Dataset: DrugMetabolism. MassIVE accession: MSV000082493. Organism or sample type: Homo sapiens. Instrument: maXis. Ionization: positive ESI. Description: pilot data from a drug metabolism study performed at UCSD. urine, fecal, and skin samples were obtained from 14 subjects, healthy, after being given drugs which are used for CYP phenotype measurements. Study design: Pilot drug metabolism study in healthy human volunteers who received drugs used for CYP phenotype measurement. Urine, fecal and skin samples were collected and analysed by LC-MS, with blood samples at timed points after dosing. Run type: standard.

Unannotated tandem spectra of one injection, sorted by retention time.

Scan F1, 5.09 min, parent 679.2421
337.107 47
338.107 7
339.095 4
365.137 100
366.134 21

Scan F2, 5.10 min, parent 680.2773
337.105 63
338.107 10
353.310 4
365.137 100
365.395 3
366.140 24
367.141 7
661.241 4

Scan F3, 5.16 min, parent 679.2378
185.131 3
289.142 3
337.107 57
338.103 13
365.135 100
366.138 35
367.141 4

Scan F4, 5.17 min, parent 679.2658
159.076 4
279.115 3
337.106 59
338.105 14
365.138 100
366.138 36
367.144 3

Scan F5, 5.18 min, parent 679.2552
337.106 66
338.108 14
365.134 100
366.140 36
367.149 3

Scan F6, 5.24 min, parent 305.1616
175.948 38
209.871 67
249.164 69
283.020 43
292.908 57
303.150 100

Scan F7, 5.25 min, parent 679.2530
337.107 56
338.105 16
339.107 8
365.137 100
366.141 40
367.140 4
513.307 5
677.305 3
677.483 13

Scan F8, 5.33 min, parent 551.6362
123.042 6
191.029 6
223.068 6
259.092 7
337.101 7
338.133 9
384.973 9
445.996 6
476.104 7
488.533 6
543.613 6
548.420 6
549.615 7
551.633 100

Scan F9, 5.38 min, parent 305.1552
111.110 5
149.047 6
169.954 5
177.043 6
182.126 7
191.099 6
201.099 7
245.017 5
251.920 7
303.171 6
305.157 100

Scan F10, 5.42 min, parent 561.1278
337.100 3
559.135 100
559.407 3
561.129 53

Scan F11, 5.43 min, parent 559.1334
223.066 3
226.046 2
299.084 5
300.068 2
305.021 4
337.107 2
355.072 2
357.068 5
358.072 3
362.025 3
373.098 5
494.912 2
556.325 2
559.130 100

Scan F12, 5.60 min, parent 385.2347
137.053 5
149.060 6
189.106 5
193.001 5
195.087 7
213.134 6
287.126 11
338.348 26
339.344 10
342.174 6
371.245 6
383.272 11
383.325 6
385.238 100

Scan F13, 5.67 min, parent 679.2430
337.105 58
338.107 8
365.136 100
366.136 29
367.145 3

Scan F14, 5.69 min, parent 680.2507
337.106 48
338.107 9
365.136 100
366.141 21

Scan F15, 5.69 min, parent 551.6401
123.045 3
205.985 3
234.016 3
293.177 4
300.292 4
337.109 6
349.195 3
367.373 3
498.721 5
534.466 3
536.712 3
549.492 4
549.609 6
551.633 100

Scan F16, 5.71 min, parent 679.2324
337.104 57
338.108 10
365.136 100
366.139 25

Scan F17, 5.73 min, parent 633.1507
320.235 4
337.117 5
354.982 4
356.071 5
357.071 4
358.065 10
372.108 9
374.099 4
395.024 4
481.363 4
519.983 4
589.028 5
631.451 5
633.150 100

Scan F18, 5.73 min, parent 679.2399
337.106 45
338.106 8
365.135 100
366.139 23
367.138 4

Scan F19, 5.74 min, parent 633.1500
225.063 3
297.085 3
299.065 5
301.061 2
337.105 4
355.070 2
357.070 6
359.032 2
371.096 2
372.109 2
373.100 8
374.099 3
447.118 3
633.150 100

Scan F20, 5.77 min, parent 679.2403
337.103 40
338.107 11
365.137 100
366.139 23
367.138 5

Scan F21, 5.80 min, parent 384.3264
134.993 4
142.936 5
171.019 5
184.169 6
209.187 5
218.036 6
261.009 6
296.330 6
305.188 5
325.158 11
338.344 16
339.184 7
363.993 7
384.331 100

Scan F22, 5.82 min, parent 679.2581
337.106 48
338.107 13
365.136 100
366.140 36
367.140 5

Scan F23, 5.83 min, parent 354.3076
113.076 9
117.069 11
131.083 15
147.085 7
149.096 7
153.093 9
263.129 8
295.280 7
313.291 12
314.293 11
331.305 100
332.310 25
349.313 13
352.191 10

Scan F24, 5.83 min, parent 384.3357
83.083 62
95.077 43
123.108 41
151.085 49
163.143 43
168.136 58
179.064 100
195.106 57
208.038 58
286.131 43
359.052 45
382.129 70
382.191 53
382.276 43

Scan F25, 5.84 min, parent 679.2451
337.105 57
338.106 12
365.137 100
365.188 3
366.140 24
367.143 4

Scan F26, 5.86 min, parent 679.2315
337.106 48
338.110 7
365.137 100
366.144 22
367.144 6

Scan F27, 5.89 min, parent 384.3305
142.124 3
157.118 3
179.982 3
193.080 4
253.912 3
260.113 3
268.029 4
299.890 3
319.905 3
338.338 10
340.889 3
372.362 3
382.343 4
384.331 100

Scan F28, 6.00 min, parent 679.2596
337.105 54
338.106 13
339.116 3
365.136 100
366.138 16
367.142 4

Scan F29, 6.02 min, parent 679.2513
337.106 57
338.111 16
365.138 100
366.138 28
367.153 6
677.455 3

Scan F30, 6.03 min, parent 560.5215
121.099 10
123.076 8
133.086 6
163.030 8
203.039 6
249.107 5
257.239 6
305.884 5
310.889 7
448.041 6
557.543 7
558.300 6
558.489 5
560.521 100
